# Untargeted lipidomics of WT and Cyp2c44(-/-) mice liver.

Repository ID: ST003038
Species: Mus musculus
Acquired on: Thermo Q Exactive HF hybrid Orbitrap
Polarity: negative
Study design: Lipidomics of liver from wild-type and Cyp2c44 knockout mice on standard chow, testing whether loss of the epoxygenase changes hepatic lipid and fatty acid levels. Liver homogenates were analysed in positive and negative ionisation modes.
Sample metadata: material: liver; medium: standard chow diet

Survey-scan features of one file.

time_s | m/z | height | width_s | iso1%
533 | 1550.1157 | 5.4e5 | 5 | 81
533 | 1562.1138 | 4.3e5 | 8 | 68
533 | 1211.7513 | 3.2e5 | 5 | 84
533 | 840.5746 | 2.8e5 | 6 | 38
533 | 810.5318 | 2.3e5 | 20 | 50
533 | 619.6037 | 1.6e5 | 10 | -
533 | 934.6555 | 1.2e5 | 4 | -
533 | 712.5291 | 1.2e5 | 5 | -
533 | 679.6254 | 1.1e5 | 10 | -
534 | 816.6129 | 1.2e6 | 3 | 49
534 | 802.5621 | 7.0e5 | 7 | 49
534 | 620.5259 | 5.9e5 | 4 | -
534 | 1530.1485 | 3.2e5 | 6 | 76
534 | 1588.1361 | 3.2e5 | 3 | -
534 | 738.5467 | 2.3e5 | 6 | -
534 | 704.5251 | 2.2e5 | 4 | -
534 | 762.7069 | 2.1e5 | 19 | -
534 | 828.5758 | 2.1e5 | 6 | -
534 | 687.5202 | 1.9e5 | 4 | -
534 | 763.2890 | 1.5e5 | 10 | -
534 | 836.5423 | 1.5e5 | 7 | -
535 | 596.5262 | 1.2e6 | 4 | 37
535 | 1556.1648 | 7.2e5 | 4 | 114
535 | 1468.8912 | 6.4e5 | 4 | 83
535 | 1582.1794 | 4.8e5 | 6 | 109
535 | 628.5521 | 2.9e5 | 6 | -
535 | 941.6139 | 2.4e5 | 6 | -
535 | 622.5413 | 1.9e5 | 6 | -
536 | 1451.1315 | 8.0e5 | 6 | 100
536 | 677.6458 | 7.3e5 | 6 | 53
536 | 208.1530 | 7.0e5 | 5 | -
536 | 647.6354 | 6.5e5 | 14 | 47
536 | 900.5946 | 4.8e5 | 5 | -
536 | 208.1592 | 4.0e5 | 5 | -
536 | 614.5194 | 3.6e5 | 5 | -
536 | 208.4036 | 3.4e5 | 5 | -
536 | 208.4100 | 1.9e5 | 5 | -
536 | 1515.1578 | 1.6e5 | 5 | 60
536 | 786.6019 | 1.5e5 | 6 | -
538 | 764.5617 | 1.3e6 | 4 | 52
538 | 866.5885 | 4.8e5 | 5 | 47
538 | 865.5805 | 4.5e5 | 8 | -
538 | 838.6002 | 3.0e5 | 7 | -
538 | 1477.1451 | 2.9e5 | 5 | 96
538 | 509.4942 | 2.4e5 | 11 | -
538 | 214.6568 | 1.9e5 | 6 | -
538 | 962.6791 | 1.1e5 | 7 | -
538 | 214.6633 | 1.1e5 | 5 | -
539 | 892.6447 | 1.0e6 | 6 | 49
539 | 523.5102 | 4.3e5 | 13 | 35
539 | 775.7191 | 3.0e5 | 13 | -
539 | 649.6492 | 2.7e5 | 13 | 63
539 | 897.6359 | 2.3e5 | 5 | -
539 | 861.6721 | 2.2e5 | 7 | -
539 | 787.7179 | 1.6e5 | 12 | -
539 | 451.4527 | 1.6e5 | 7 | -
539 | 819.6171 | 1.5e5 | 4 | -
539 | 719.6580 | 1.4e5 | 15 | -
539 | 1022.7235 | 1.3e5 | 4 | -
539 | 748.6926 | 1.0e5 | 7 | -
540 | 1072.7386 | 9.8e5 | 4 | 77
540 | 1555.2189 | 8.5e5 | 4 | 64
540 | 731.6941 | 7.6e5 | 7 | 44
540 | 691.6605 | 6.1e5 | 8 | 58
540 | 749.7030 | 5.1e5 | 8 | 59
540 | 689.5380 | 4.2e5 | 4 | -
540 | 761.7038 | 3.8e5 | 14 | -
540 | 769.6214 | 3.8e5 | 9 | -
540 | 1213.7680 | 3.1e5 | 5 | 78
540 | 1581.2299 | 2.9e5 | 4 | -
540 | 1161.7376 | 2.6e5 | 6 | 62
540 | 1553.2037 | 2.5e5 | 4 | -
540 | 1559.1814 | 2.5e5 | 4 | -
540 | 598.5424 | 2.3e5 | 5 | -
540 | 805.7250 | 2.3e5 | 9 | -
540 | 207.4121 | 2.2e5 | 4 | -
540 | 739.5502 | 2.1e5 | 9 | -
540 | 896.6374 | 1.9e5 | 7 | -
540 | 645.6195 | 1.6e5 | 8 | -
540 | 207.4185 | 1.4e5 | 4 | -
540 | 705.6404 | 1.3e5 | 7 | -
540 | 649.6142 | 1.1e5 | 8 | -
541 | 1503.1882 | 1.3e6 | 4 | -
541 | 1529.2036 | 1.1e6 | 4 | 94
541 | 743.6037 | 4.0e5 | 5 | -
541 | 1518.1451 | 2.5e5 | 8 | -
542 | 826.6423 | 7.8e5 | 6 | 48
542 | 1263.8326 | 7.2e5 | 5 | 70
542 | 763.7194 | 5.2e5 | 12 | -
542 | 894.6589 | 5.1e5 | 7 | 51
542 | 714.5439 | 4.9e5 | 7 | 70
542 | 1103.7335 | 4.0e5 | 5 | -
542 | 777.7347 | 4.0e5 | 6 | 69
542 | 698.5498 | 3.7e5 | 5 | -
542 | 713.5365 | 3.3e5 | 8 | -
542 | 767.6084 | 2.6e5 | 6 | -
542 | 812.5441 | 2.2e5 | 7 | -
542 | 1479.9574 | 1.9e5 | 6 | 87
542 | 835.5344 | 1.8e5 | 19 | -
543 | 820.6107 | 1.3e6 | 5 | 54
543 | 872.6405 | 1.3e6 | 5 | 41
543 | 747.7239 | 1.1e6 | 5 | 54
543 | 934.6550 | 7.9e5 | 5 | 63
543 | 808.5859 | 6.0e5 | 6 | 51
543 | 826.5614 | 4.7e5 | 11 | 52
543 | 850.5625 | 4.3e5 | 10 | 66
543 | 741.5961 | 3.4e5 | 5 | -
543 | 776.7224 | 1.9e5 | 14 | -
543 | 763.6826 | 1.8e5 | 6 | -
543 | 898.6528 | 1.7e5 | 9 | -
543 | 740.5611 | 1.6e5 | 8 | -
543 | 799.5965 | 1.6e5 | 7 | -
543 | 933.8117 | 1.1e5 | 6 | -
544 | 732.5552 | 7.6e5 | 5 | 49
544 | 1048.7391 | 6.8e5 | 4 | 75
544 | 870.6554 | 6.1e5 | 6 | -
544 | 1074.7526 | 4.9e5 | 8 | 80
544 | 998.7260 | 4.5e5 | 6 | -
544 | 1463.9611 | 3.0e5 | 7 | 79
544 | 855.5977 | 1.9e5 | 8 | -
544 | 807.7430 | 1.4e5 | 10 | 67
545 | 1189.7681 | 7.3e5 | 7 | 63
545 | 936.6711 | 6.7e5 | 6 | 54
545 | 1590.2917 | 4.2e5 | 7 | -
545 | 878.5932 | 2.2e5 | 10 | 72
545 | 829.5786 | 1.3e5 | 8 | -
547 | 910.6559 | 1.2e6 | 5 | 72
547 | 784.5872 | 1.1e6 | 7 | 57
547 | 721.6719 | 7.9e5 | 4 | 47
547 | 807.6148 | 6.2e5 | 4 | -
547 | 673.6513 | 6.2e5 | 5 | 57
547 | 757.6168 | 5.5e5 | 4 | -
547 | 873.6847 | 2.5e5 | 4 | -
547 | 763.6110 | 2.4e5 | 6 | -
547 | 259.1189 | 1.6e5 | 14 | -
548 | 551.5419 | 1.2e6 | 4 | 41
548 | 803.7506 | 1.2e6 | 8 | 62
548 | 912.6708 | 1.2e6 | 3 | 54
548 | 1050.7539 | 1.2e6 | 5 | 72
548 | 773.7405 | 1.2e6 | 4 | 55
548 | 661.6510 | 1.1e6 | 4 | 45
548 | 1016.7273 | 1.1e6 | 4 | 59
548 | 565.5569 | 1.1e6 | 5 | 49
548 | 789.7353 | 8.2e5 | 4 | 47
548 | 405.3018 | 7.6e5 | 9 | 26
548 | 840.6592 | 6.0e5 | 4 | 58
548 | 738.5094 | 4.9e5 | 10 | 44
548 | 845.7978 | 4.7e5 | 5 | 55
548 | 759.7251 | 4.6e5 | 8 | 53
548 | 819.7426 | 4.6e5 | 11 | 50
548 | 831.7816 | 4.5e5 | 16 | 55
548 | 861.7913 | 4.0e5 | 12 | 73
548 | 791.7487 | 3.9e5 | 10 | 44
548 | 889.8233 | 3.9e5 | 5 | 65
548 | 847.7755 | 3.8e5 | 10 | 68
548 | 785.7417 | 3.5e5 | 3 | -
548 | 764.7231 | 3.5e5 | 4 | -
548 | 591.5724 | 3.3e5 | 4 | -
548 | 706.6026 | 3.2e5 | 4 | -
548 | 755.6097 | 3.2e5 | 4 | -
548 | 1163.7522 | 3.2e5 | 4 | 67
548 | 465.4682 | 3.1e5 | 5 | -
548 | 703.6622 | 2.8e5 | 10 | 54
548 | 537.5260 | 2.8e5 | 13 | -
548 | 949.7380 | 2.5e5 | 4 | -
548 | 849.7909 | 2.5e5 | 8 | -
548 | 762.6009 | 2.5e5 | 4 | -
548 | 761.7384 | 2.4e5 | 7 | -
548 | 917.8167 | 2.4e5 | 8 | 52
548 | 845.7597 | 2.4e5 | 11 | -
548 | 815.7893 | 2.4e5 | 4 | -
548 | 887.8048 | 2.4e5 | 4 | -
548 | 687.6669 | 2.2e5 | 7 | -
548 | 947.7231 | 2.2e5 | 5 | -
548 | 859.7762 | 2.2e5 | 12 | -
548 | 843.7826 | 2.2e5 | 11 | -
548 | 901.8228 | 2.1e5 | 5 | -
548 | 577.5573 | 2.1e5 | 4 | -
548 | 877.7858 | 2.1e5 | 12 | 58
548 | 871.8155 | 2.0e5 | 4 | -
548 | 821.7590 | 2.0e5 | 9 | -
548 | 747.6876 | 2.0e5 | 19 | -
548 | 833.7586 | 2.0e5 | 11 | 68
548 | 1056.7374 | 1.9e5 | 4 | -
548 | 810.6051 | 1.9e5 | 3 | -
548 | 875.8088 | 1.9e5 | 10 | 75
548 | 919.8350 | 1.8e5 | 4 | 51
548 | 549.5264 | 1.8e5 | 14 | -
548 | 905.8158 | 1.8e5 | 11 | -
548 | 873.7876 | 1.7e5 | 8 | -
548 | 717.6780 | 1.7e5 | 18 | -
548 | 563.5410 | 1.6e5 | 14 | -
548 | 1013.7298 | 1.6e5 | 11 | -
548 | 593.5516 | 1.6e5 | 5 | -
548 | 579.5361 | 1.6e5 | 7 | -
548 | 283.1919 | 1.6e5 | 29 | -
548 | 945.8487 | 1.5e5 | 10 | -
548 | 903.7991 | 1.5e5 | 13 | -
548 | 929.8548 | 1.5e5 | 5 | -
548 | 931.8312 | 1.4e5 | 7 | -
548 | 806.7328 | 1.4e5 | 14 | -
548 | 975.8580 | 1.2e5 | 16 | -
548 | 801.7358 | 1.2e5 | 13 | -
548 | 707.6554 | 1.1e5 | 19 | -
548 | 815.7494 | 1.1e5 | 11 | -
549 | 775.7554 | 1.1e6 | 4 | 50
549 | 814.6431 | 1.0e6 | 4 | 59
549 | 726.6267 | 7.6e5 | 3 | 38
549 | 1084.7615 | 4.8e5 | 4 | -
549 | 788.5218 | 4.6e5 | 11 | 44
549 | 849.6229 | 3.4e5 | 4 | -
549 | 714.5088 | 3.3e5 | 9 | 35
549 | 903.8422 | 2.4e5 | 7 | -
549 | 740.5228 | 2.0e5 | 14 | -
549 | 735.6878 | 1.7e5 | 4 | -
549 | 693.5588 | 1.4e5 | 6 | -
549 | 273.0983 | 1.1e5 | 10 | -
550 | 704.5591 | 1.0e6 | 4 | -
550 | 214.4201 | 9.5e5 | 5 | -
550 | 925.6644 | 8.3e5 | 4 | 57
550 | 847.6500 | 7.6e5 | 4 | 42
550 | 214.4267 | 5.1e5 | 5 | -
550 | 214.6707 | 4.9e5 | 5 | -
550 | 214.6773 | 2.6e5 | 5 | -
551 | 756.5901 | 1.0e6 | 6 | 45
551 | 863.6882 | 6.8e5 | 6 | 51
551 | 824.6203 | 3.6e5 | 8 | -
551 | 700.6126 | 2.6e5 | 4 | 44
552 | 1585.2666 | 2.4e5 | 5 | 99
553 | 207.9162 | 1.0e6 | 5 | 14
553 | 821.6328 | 7.6e5 | 5 | 46
553 | 899.6470 | 7.2e5 | 6 | -
553 | 787.7570 | 6.8e5 | 6 | 71
553 | 746.5716 | 6.5e5 | 5 | 47
553 | 207.9225 | 5.7e5 | 5 | -
553 | 208.1669 | 4.9e5 | 5 | -
553 | 696.6131 | 3.9e5 | 6 | 43
553 | 208.1732 | 2.9e5 | 5 | -
553 | 644.5953 | 2.8e5 | 3 | -
554 | 1000.7393 | 1.3e6 | 5 | 56
554 | 654.5609 | 9.6e5 | 5 | 49
554 | 732.5772 | 5.7e5 | 5 | 43
554 | 680.5773 | 5.4e5 | 6 | -
554 | 681.5779 | 5.4e5 | 5 | -
554 | 618.5792 | 3.7e5 | 5 | 44
554 | 1453.2628 | 3.3e5 | 7 | -
554 | 790.7735 | 3.1e5 | 5 | -
554 | 874.6492 | 2.3e5 | 5 | -
554 | 819.7856 | 1.6e5 | 6 | -
554 | 668.6017 | 1.3e5 | 5 | -
554 | 1463.9583 | 1.1e5 | 5 | -
556 | 786.6030 | 1.0e6 | 6 | 39
556 | 1052.7705 | 7.6e5 | 6 | 67
556 | 802.5621 | 6.6e5 | 9 | -
556 | 845.7980 | 5.9e5 | 9 | 56
556 | 805.5813 | 3.1e5 | 9 | -
556 | 1076.7683 | 3.0e5 | 6 | 78
556 | 854.5932 | 2.8e5 | 9 | -
556 | 826.5640 | 2.8e5 | 11 | -
556 | 706.5621 | 2.7e5 | 6 | -
556 | 812.6192 | 2.0e5 | 6 | -
556 | 1058.7519 | 1.2e5 | 5 | -
556 | 1191.7807 | 1.1e5 | 5 | -
557 | 820.6470 | 6.1e5 | 5 | -
558 | 785.6481 | 1.2e6 | 6 | 51
558 | 913.6642 | 8.8e5 | 5 | -
558 | 211.4200 | 8.2e5 | 6 | -
558 | 835.6475 | 7.7e5 | 5 | 49
558 | 1002.7538 | 5.8e5 | 7 | 65
558 | 211.4265 | 4.9e5 | 6 | -
558 | 211.6707 | 4.1e5 | 6 | -
558 | 715.6979 | 3.8e5 | 7 | 56
558 | 938.6878 | 3.5e5 | 5 | -
558 | 976.7399 | 3.3e5 | 5 | 54
558 | 211.6772 | 2.6e5 | 6 | -
559 | 888.6704 | 1.2e6 | 5 | 57
559 | 761.7399 | 1.1e6 | 6 | 57
559 | 668.5765 | 9.3e5 | 5 | -
559 | 756.5918 | 8.6e5 | 6 | 47
559 | 704.6209 | 7.6e5 | 5 | 53
559 | 1479.2836 | 6.4e5 | 3 | 97
559 | 1018.7430 | 5.2e5 | 5 | -
559 | 862.6561 | 4.9e5 | 7 | 56
559 | 703.6968 | 4.8e5 | 11 | 60
559 | 763.7167 | 4.6e5 | 6 | 61
559 | 632.5930 | 4.3e5 | 4 | -
559 | 730.5759 | 2.8e5 | 7 | -
559 | 791.5440 | 2.7e5 | 9 | -
559 | 801.7722 | 2.2e5 | 15 | 57
559 | 808.6230 | 1.8e5 | 7 | 70
559 | 227.1292 | 1.0e5 | 34 | -
560 | 885.7076 | 1.3e6 | 5 | 61
560 | 758.6043 | 1.3e6 | 5 | -
560 | 817.8037 | 1.2e6 | 7 | 54
560 | 1028.7704 | 1.1e6 | 7 | 67
560 | 914.6865 | 1.0e6 | 4 | 58
560 | 826.6345 | 9.2e5 | 4 | 54
560 | 757.6246 | 8.9e5 | 5 | -
560 | 815.7874 | 7.5e5 | 7 | 65
560 | 593.5885 | 5.6e5 | 5 | 49
560 | 978.7552 | 4.5e5 | 5 | -
560 | 873.8283 | 4.4e5 | 5 | 54
560 | 903.8393 | 3.4e5 | 10 | 56
560 | 891.7187 | 3.3e5 | 6 | 66
560 | 945.8885 | 2.7e5 | 5 | -
560 | 803.7512 | 2.7e5 | 5 | -
560 | 1493.2974 | 2.4e5 | 6 | -
560 | 774.7427 | 2.4e5 | 5 | -
560 | 831.5971 | 2.3e5 | 14 | -
560 | 890.8240 | 2.2e5 | 11 | -
560 | 913.8589 | 2.1e5 | 5 | 71
560 | 579.5728 | 1.9e5 | 9 | -
560 | 784.6245 | 1.8e5 | 6 | -
560 | 984.7453 | 1.6e5 | 6 | -
560 | 855.5951 | 1.5e5 | 15 | 53
560 | 619.6042 | 1.4e5 | 5 | -
560 | 729.7140 | 1.3e5 | 5 | -
560 | 875.8016 | 1.3e5 | 7 | -
560 | 961.8827 | 1.3e5 | 7 | -
560 | 891.8391 | 1.3e5 | 11 | -
560 | 746.7122 | 1.3e5 | 7 | -
560 | 633.6191 | 1.2e5 | 13 | -
560 | 929.8532 | 1.2e5 | 8 | -
560 | 635.5986 | 1.0e5 | 6 | -
561 | 847.8130 | 6.1e5 | 6 | 46
561 | 833.7964 | 4.9e5 | 6 | 64
561 | 607.6046 | 4.7e5 | 12 | 45
561 | 861.8263 | 4.0e5 | 5 | 57
561 | 1467.2839 | 3.1e5 | 4 | 107
561 | 1443.9344 | 2.6e5 | 9 | -
561 | 959.9037 | 1.5e5 | 10 | -
561 | 989.9099 | 1.1e5 | 12 | -
563 | 799.6639 | 1.3e6 | 6 | 50
563 | 214.9237 | 8.5e5 | 6 | -
563 | 214.9303 | 8.3e5 | 5 | -
563 | 849.6629 | 8.1e5 | 6 | 47
563 | 927.6793 | 7.2e5 | 6 | 66
563 | 215.1808 | 4.3e5 | 6 | -
563 | 215.1743 | 4.3e5 | 6 | -
563 | 728.6410 | 1.7e5 | 7 | -
564 | 697.1779 | 1.1e6 | 6 | -
564 | 829.8024 | 5.7e5 | 7 | 60
564 | 831.8201 | 4.7e5 | 7 | 49
564 | 1054.7846 | 3.6e5 | 6 | 72
564 | 300.9632 | 3.2e5 | 21 | -
564 | 650.6097 | 2.7e5 | 5 | -
564 | 724.6466 | 1.4e5 | 9 | -
565 | 1481.2985 | 1.3e6 | 3 | -
565 | 709.6093 | 9.5e5 | 4 | -
565 | 693.5669 | 7.5e5 | 7 | -
565 | 718.6355 | 3.5e5 | 4 | -
565 | 736.6459 | 1.9e5 | 4 | -
566 | 1290.2185 | 1.3e6 | 3 | -
566 | 734.5920 | 1.1e6 | 6 | 58
566 | 670.5817 | 8.1e5 | 4 | 43
566 | 300.9663 | 6.1e5 | 4 | -
566 | 887.8444 | 5.1e5 | 8 | 65
566 | 1393.9172 | 2.9e5 | 4 | 91
566 | 843.8189 | 1.7e5 | 16 | 71
566 | 214.9692 | 1.5e5 | 8 | -
566 | 917.8526 | 1.2e5 | 21 | -
567 | 1004.7706 | 9.2e5 | 4 | 68
567 | 1030.7857 | 8.8e5 | 6 | 71
567 | 757.7448 | 5.2e5 | 6 | 44
567 | 1495.3136 | 3.5e5 | 7 | -
567 | 722.9728 | 3.2e5 | 5 | -
567 | 886.5548 | 2.9e5 | 8 | -
567 | 1444.9387 | 2.1e5 | 9 | -
567 | 931.8687 | 2.0e5 | 14 | 73
568 | 803.7871 | 1.0e6 | 5 | 51
568 | 805.7635 | 6.0e5 | 5 | -
568 | 747.9818 | 5.6e5 | 5 | 50
568 | 745.7453 | 4.3e5 | 9 | 63
568 | 916.7025 | 4.2e5 | 5 | -
568 | 929.8940 | 2.6e5 | 7 | 81
568 | 850.5611 | 2.6e5 | 6 | -
568 | 901.8565 | 2.1e5 | 5 | 76
568 | 738.6638 | 1.8e5 | 7 | -
568 | 987.9373 | 1.8e5 | 5 | -
568 | 664.6267 | 1.5e5 | 13 | -
568 | 869.8356 | 1.4e5 | 5 | -
568 | 714.5085 | 1.2e5 | 6 | -
568 | 899.8834 | 1.1e5 | 5 | -
568 | 852.5742 | 1.1e5 | 6 | -
569 | 773.7765 | 1.0e6 | 4 | 61
569 | 859.8502 | 7.4e5 | 5 | 61
569 | 775.7913 | 5.0e5 | 5 | 57
569 | 857.8344 | 4.8e5 | 6 | 67
569 | 889.8610 | 4.4e5 | 7 | 55
569 | 980.7713 | 4.3e5 | 5 | -
569 | 875.8433 | 3.6e5 | 5 | 64
569 | 786.6366 | 3.3e5 | 5 | -
569 | 903.8798 | 3.1e5 | 4 | -
569 | 1523.9923 | 3.1e5 | 5 | 50
569 | 915.8767 | 2.7e5 | 6 | 64
569 | 672.5898 | 2.6e5 | 5 | -
569 | 735.4789 | 2.5e5 | 5 | 99
569 | 946.8908 | 1.7e5 | 14 | -
569 | 535.5464 | 1.7e5 | 7 | -
569 | 621.6213 | 1.6e5 | 4 | -
